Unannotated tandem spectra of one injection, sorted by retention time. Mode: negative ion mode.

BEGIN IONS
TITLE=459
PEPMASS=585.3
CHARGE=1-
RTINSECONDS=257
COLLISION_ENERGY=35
367.1 100
368.2 23
516.7 18
409.1 15
537.9 13
235.1 12
539.9 10
538.7 8
349.3 8
421.2 8
518.7 5
217.0 4
567.6 4
443.1 4
515.4 4
517.9 4
337.3 3
341.0 3
500.2 3
565.9 3
495.9 3
465.1 2
350.2 2
491.7 2
460.8 2
450.6 2
501.0 2
506.8 2
END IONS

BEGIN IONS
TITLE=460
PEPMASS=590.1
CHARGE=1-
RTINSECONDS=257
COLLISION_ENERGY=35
522.9 100
448.9 95
304.0 85
531.9 67
207.1 55
544.1 26
532.8 22
520.6 21
521.7 17
542.8 16
452.9 16
462.8 12
465.1 12
305.0 11
570.9 10
450.1 10
347.8 9
496.7 9
370.1 7
459.6 6
579.8 6
552.0 6
344.8 5
546.3 5
435.8 5
506.6 4
545.1 4
428.1 4
END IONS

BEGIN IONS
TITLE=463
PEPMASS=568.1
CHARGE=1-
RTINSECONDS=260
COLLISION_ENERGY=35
347.8 100
207.0 26
304.1 15
348.9 9
500.7 8
521.6 8
510.9 7
218.9 6
520.6 4
522.8 4
508.8 3
509.7 3
432.8 3
499.5 3
354.6 2
431.5 2
END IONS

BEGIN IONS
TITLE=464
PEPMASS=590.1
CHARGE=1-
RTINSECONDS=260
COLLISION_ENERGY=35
522.9 100
448.9 91
304.1 78
531.9 67
207.0 60
522.1 30
543.1 23
450.0 19
520.8 16
544.0 15
533.0 15
544.7 13
462.9 12
208.1 12
496.9 12
530.3 8
571.9 8
567.8 7
461.0 6
431.0 6
572.8 6
541.8 5
463.8 5
545.7 5
531.3 5
348.3 5
476.5 4
304.9 4
END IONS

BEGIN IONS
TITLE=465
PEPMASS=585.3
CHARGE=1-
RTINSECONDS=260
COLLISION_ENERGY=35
367.1 100
368.2 15
409.1 14
539.7 12
538.6 10
516.8 8
410.1 5
339.2 5
517.9 5
500.5 5
421.2 4
515.9 4
349.1 3
362.9 3
495.5 3
343.0 3
557.9 3
540.8 2
529.0 2
END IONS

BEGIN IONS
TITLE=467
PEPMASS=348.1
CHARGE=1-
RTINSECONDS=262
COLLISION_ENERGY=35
206.9 100
304.0 90
290.8 32
305.0 6
208.0 5
278.9 4
END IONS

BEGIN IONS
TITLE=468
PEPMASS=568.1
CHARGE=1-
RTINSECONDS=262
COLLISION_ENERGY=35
347.8 100
304.0 17
206.9 16
500.8 11
499.8 8
218.9 6
520.8 5
498.9 5
522.0 5
508.9 4
510.6 4
348.9 3
509.8 3
432.8 3
484.8 2
522.7 2
END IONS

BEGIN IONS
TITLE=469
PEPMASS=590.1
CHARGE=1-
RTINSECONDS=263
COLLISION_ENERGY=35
448.9 100
522.9 64
304.1 61
207.1 56
532.0 52
522.1 30
532.9 20
544.6 18
450.0 18
531.4 16
543.6 16
542.8 16
496.6 14
542.0 12
569.9 12
520.9 11
347.5 10
491.8 7
454.9 6
497.8 6
498.8 6
208.2 5
520.2 5
462.8 5
305.1 5
545.8 5
553.6 4
376.5 4
END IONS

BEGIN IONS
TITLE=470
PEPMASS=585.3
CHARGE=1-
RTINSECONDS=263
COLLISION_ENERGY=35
367.1 100
409.3 26
368.0 24
235.0 13
518.8 11
538.7 9
539.8 8
366.5 8
518.0 5
349.2 4
410.2 4
516.3 4
495.7 3
422.0 3
363.8 3
537.5 3
567.2 2
END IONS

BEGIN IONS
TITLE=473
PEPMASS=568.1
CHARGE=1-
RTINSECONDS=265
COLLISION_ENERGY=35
347.8 100
303.9 17
207.0 17
521.9 9
520.8 7
499.9 6
500.8 6
522.8 6
348.7 6
510.9 5
508.8 5
218.9 3
524.4 3
508.2 2
END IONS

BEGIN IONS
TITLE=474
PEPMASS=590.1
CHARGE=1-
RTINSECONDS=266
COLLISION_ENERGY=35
522.7 100
449.0 76
304.1 72
531.9 58
207.1 54
544.0 27
449.8 17
521.8 15
532.9 14
521.1 13
544.9 13
520.3 11
542.8 10
463.0 10
208.0 6
464.9 5
570.6 5
497.9 4
547.1 4
542.0 4
545.9 4
574.8 4
470.8 3
436.7 3
429.0 3
533.9 3
380.4 3
478.1 3
END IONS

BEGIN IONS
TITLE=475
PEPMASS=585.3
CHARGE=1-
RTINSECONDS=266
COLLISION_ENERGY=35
367.2 100
409.2 30
368.2 14
538.9 12
539.6 10
235.0 9
410.3 9
349.1 8
421.1 7
537.9 7
540.2 6
516.0 6
516.9 5
524.9 4
542.3 4
365.0 4
363.9 4
566.9 4
340.4 3
537.0 3
461.0 3
541.1 3
459.8 3
567.6 3
318.7 2
454.4 2
448.9 2
471.5 2
END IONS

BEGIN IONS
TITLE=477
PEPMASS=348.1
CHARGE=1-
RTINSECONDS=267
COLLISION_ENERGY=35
304.0 100
207.0 96
290.8 37
278.8 6
305.1 5
208.0 4
END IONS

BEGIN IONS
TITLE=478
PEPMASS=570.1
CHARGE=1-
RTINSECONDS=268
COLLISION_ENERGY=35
347.8 100
348.8 33
304.1 20
207.0 14
500.6 9
512.9 9
523.9 8
349.9 8
502.8 7
305.1 7
501.7 7
510.8 6
433.5 6
523.0 4
509.7 4
524.7 4
415.2 3
218.8 3
417.1 3
208.0 3
432.9 3
471.1 2
305.9 2
END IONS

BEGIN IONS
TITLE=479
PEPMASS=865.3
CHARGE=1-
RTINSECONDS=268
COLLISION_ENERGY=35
668.1 100
710.2 41
506.9 24
669.1 23
524.9 23
465.1 17
711.1 9
818.5 8
847.5 7
727.2 7
709.5 7
322.0 7
728.0 6
625.7 6
608.2 6
796.3 6
729.6 5
817.5 5
422.8 5
682.3 4
819.6 4
526.0 4
507.9 4
808.5 3
775.1 2
728.9 2
821.7 2
END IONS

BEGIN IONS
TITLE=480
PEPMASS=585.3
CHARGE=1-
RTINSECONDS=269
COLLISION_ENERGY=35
367.2 100
368.1 23
409.1 19
516.9 16
539.9 11
349.2 10
235.0 7
464.7 6
537.8 6
515.8 6
538.8 6
420.9 5
526.9 5
543.3 4
541.0 4
450.0 4
340.7 3
542.3 3
360.0 3
281.9 3
415.3 3
363.2 3
410.1 3
365.1 2
342.7 2
492.8 2
232.9 2
364.0 2
END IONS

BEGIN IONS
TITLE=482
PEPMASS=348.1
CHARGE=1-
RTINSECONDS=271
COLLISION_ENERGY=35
206.9 100
304.0 99
290.8 38
305.1 5
278.9 4
208.0 3
280.8 2
END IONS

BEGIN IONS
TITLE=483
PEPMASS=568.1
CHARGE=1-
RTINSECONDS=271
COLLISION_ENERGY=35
347.8 100
304.1 17
207.0 16
500.8 9
508.8 6
521.7 6
520.8 5
499.0 5
510.9 5
218.9 4
348.9 3
432.5 2
END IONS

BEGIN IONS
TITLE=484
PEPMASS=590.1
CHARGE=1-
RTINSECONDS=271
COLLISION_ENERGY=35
522.9 100
448.9 90
532.0 85
304.1 70
207.1 45
449.9 28
544.8 19
543.6 19
520.3 14
521.3 12
542.8 12
541.5 9
496.8 8
208.1 8
305.8 7
532.9 6
571.1 6
384.2 6
531.1 6
552.2 6
370.7 5
464.8 5
462.6 5
571.9 5
527.4 4
452.7 4
488.1 4
567.2 3
END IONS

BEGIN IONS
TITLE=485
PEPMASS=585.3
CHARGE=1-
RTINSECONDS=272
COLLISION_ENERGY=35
367.3 100
368.2 28
539.7 23
409.2 18
537.8 13
421.0 10
566.9 9
565.6 9
349.1 9
538.7 9
518.8 8
235.1 7
516.7 7
516.1 5
366.6 5
515.1 5
410.1 5
540.9 5
526.6 4
217.1 4
495.8 4
449.3 4
467.0 3
525.5 3
520.8 3
502.8 3
364.7 2
564.2 2
END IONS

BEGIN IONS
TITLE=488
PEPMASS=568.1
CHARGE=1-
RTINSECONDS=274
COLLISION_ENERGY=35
347.8 100
207.0 27
304.2 15
500.7 14
510.9 12
219.0 9
498.8 9
521.0 9
521.9 8
508.9 7
348.8 7
324.9 5
522.7 4
499.6 4
548.7 3
550.2 2
415.0 2
306.9 2
END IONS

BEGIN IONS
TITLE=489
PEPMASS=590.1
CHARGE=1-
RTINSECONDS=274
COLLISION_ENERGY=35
448.9 100
207.0 69
304.0 67
531.9 61
523.0 60
522.2 47
544.9 39
543.8 31
520.0 25
532.9 21
542.8 20
305.3 20
208.0 13
542.1 11
452.8 11
520.8 11
348.9 10
514.7 10
496.5 9
347.8 8
450.1 7
462.5 7
492.1 6
539.2 6
517.5 5
523.9 5
341.0 5
280.9 5
END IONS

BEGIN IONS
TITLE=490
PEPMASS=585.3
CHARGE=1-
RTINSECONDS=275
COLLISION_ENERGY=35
367.2 100
368.2 29
409.2 27
537.8 15
539.8 14
516.8 12
449.0 11
449.9 11
538.6 10
235.1 10
541.5 9
515.7 9
410.0 7
421.3 7
527.0 6
448.1 5
526.0 5
517.7 5
450.9 5
363.9 5
500.4 5
540.8 5
494.9 4
565.8 4
566.8 4
562.8 4
216.2 3
560.8 3
END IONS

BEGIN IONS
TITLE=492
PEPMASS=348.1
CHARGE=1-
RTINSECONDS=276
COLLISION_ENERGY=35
304.0 100
207.0 96
290.9 31
278.8 8
304.9 7
302.9 7
280.9 5
208.1 4
300.9 4
END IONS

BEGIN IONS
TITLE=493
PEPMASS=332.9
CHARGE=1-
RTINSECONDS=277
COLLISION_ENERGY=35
274.9 100
275.8 20
288.8 4
218.9 4
143.0 3
286.9 3
265.0 3
304.9 2
END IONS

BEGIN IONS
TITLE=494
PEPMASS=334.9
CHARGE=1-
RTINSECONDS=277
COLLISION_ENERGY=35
276.8 100
275.9 27
277.8 18
290.8 4
274.9 4
221.0 3
288.9 2
306.8 2
290.1 2
END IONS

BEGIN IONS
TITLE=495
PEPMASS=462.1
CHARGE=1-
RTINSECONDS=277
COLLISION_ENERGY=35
415.9 100
372.0 82
275.0 44
416.9 37
348.8 31
404.8 29
373.0 26
442.8 25
370.0 25
392.7 15
371.1 11
346.8 11
276.0 10
443.8 9
414.8 8
207.0 7
402.9 7
226.0 7
394.9 6
393.8 5
304.1 5
444.7 4
347.9 4
272.0 4
278.9 3
461.8 3
338.2 3
333.0 3
END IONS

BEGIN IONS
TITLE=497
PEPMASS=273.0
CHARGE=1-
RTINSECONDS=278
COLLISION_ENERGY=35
158.9 100
228.9 21
159.9 13
229.9 7
115.0 4
228.2 2
END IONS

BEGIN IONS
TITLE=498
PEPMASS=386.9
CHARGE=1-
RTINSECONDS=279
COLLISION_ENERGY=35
272.9 100
273.9 27
272.3 6
271.0 4
340.7 2
END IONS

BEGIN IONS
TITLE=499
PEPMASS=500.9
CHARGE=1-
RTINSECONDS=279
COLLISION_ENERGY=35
386.8 100
272.9 46
387.8 39
384.9 15
386.2 15
274.0 10
454.9 5
159.0 3
480.9 2
END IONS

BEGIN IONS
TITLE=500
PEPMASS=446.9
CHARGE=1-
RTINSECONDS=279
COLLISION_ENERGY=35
332.9 100
333.9 22
388.9 10
400.9 5
335.0 5
390.0 3
END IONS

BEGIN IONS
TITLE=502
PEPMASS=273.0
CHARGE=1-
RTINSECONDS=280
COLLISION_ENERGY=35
158.9 100
228.9 21
160.0 14
229.9 6
114.9 4
END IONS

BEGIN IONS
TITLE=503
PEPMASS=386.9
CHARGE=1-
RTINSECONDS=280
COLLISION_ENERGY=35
272.9 100
273.9 24
271.0 3
END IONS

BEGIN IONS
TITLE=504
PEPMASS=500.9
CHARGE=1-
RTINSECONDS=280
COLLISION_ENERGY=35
386.8 100
272.9 40
387.8 38
273.9 8
384.9 7
454.9 2
END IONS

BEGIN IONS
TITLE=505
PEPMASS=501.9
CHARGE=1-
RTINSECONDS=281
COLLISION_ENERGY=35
386.7 100
272.9 46
387.8 38
388.7 35
273.9 11
274.9 8
159.0 3
END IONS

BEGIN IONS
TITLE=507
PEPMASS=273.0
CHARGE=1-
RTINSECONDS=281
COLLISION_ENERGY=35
158.8 100
228.9 23
159.9 12
229.9 6
114.9 4
END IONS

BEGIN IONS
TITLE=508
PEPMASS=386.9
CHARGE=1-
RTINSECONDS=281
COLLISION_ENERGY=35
272.9 100
274.0 27
271.0 2
END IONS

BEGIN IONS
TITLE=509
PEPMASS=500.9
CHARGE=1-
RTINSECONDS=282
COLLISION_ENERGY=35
386.7 100
272.9 41
387.9 38
273.9 9
384.9 7
158.9 2
END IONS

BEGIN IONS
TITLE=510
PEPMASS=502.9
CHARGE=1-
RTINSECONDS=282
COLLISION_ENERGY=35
386.7 100
388.8 46
387.8 45
272.9 42
273.9 15
389.7 13
274.9 11
159.0 2
END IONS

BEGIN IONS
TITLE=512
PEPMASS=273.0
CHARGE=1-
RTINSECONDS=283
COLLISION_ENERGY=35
158.9 100
228.8 23
159.9 17
229.9 6
115.0 4
END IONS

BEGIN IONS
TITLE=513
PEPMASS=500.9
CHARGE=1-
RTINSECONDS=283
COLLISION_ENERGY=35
386.8 100
272.9 39
387.9 38
274.0 12
384.9 5
158.9 3
END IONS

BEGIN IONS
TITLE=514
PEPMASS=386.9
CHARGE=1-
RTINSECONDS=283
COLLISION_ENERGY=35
272.8 100
273.9 22
END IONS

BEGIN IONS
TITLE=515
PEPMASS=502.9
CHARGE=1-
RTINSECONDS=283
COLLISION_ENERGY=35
386.8 100
387.8 54
272.9 48
388.8 48
273.9 15
389.8 14
275.0 11
158.9 3
276.0 2
END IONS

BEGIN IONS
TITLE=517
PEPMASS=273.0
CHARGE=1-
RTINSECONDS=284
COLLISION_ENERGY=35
158.9 100
228.9 22
160.0 14
229.8 7
115.0 5
198.9 2
END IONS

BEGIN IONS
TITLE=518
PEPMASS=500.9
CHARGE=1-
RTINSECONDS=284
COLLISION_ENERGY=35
386.7 100
272.8 41
387.8 38
273.8 10
384.8 4
159.0 2
END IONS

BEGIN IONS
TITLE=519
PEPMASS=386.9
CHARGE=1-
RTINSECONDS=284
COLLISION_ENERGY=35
272.9 100
273.9 24
END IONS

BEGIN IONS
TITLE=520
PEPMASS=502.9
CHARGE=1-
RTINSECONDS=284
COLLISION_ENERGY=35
386.7 100
387.8 49
272.8 48
388.7 47
273.9 17
274.9 13
389.8 12
275.9 2
END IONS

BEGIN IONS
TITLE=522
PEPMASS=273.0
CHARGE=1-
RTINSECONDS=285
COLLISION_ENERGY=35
158.9 100
228.8 23
159.9 11
229.9 7
115.0 4
END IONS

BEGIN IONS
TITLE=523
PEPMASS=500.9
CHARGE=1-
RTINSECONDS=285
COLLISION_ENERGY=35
386.8 100
272.9 43
387.9 38
274.0 10
384.8 4
158.8 2
END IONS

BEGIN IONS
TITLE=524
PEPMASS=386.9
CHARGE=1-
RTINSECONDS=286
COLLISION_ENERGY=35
272.8 100
273.8 24
END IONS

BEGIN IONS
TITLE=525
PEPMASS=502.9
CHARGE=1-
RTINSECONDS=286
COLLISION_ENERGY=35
386.8 100
272.9 55
387.8 46
388.8 46
273.9 15
275.0 14
389.9 14
159.0 3
END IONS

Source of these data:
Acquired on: Thermo Scientific LTQ FT
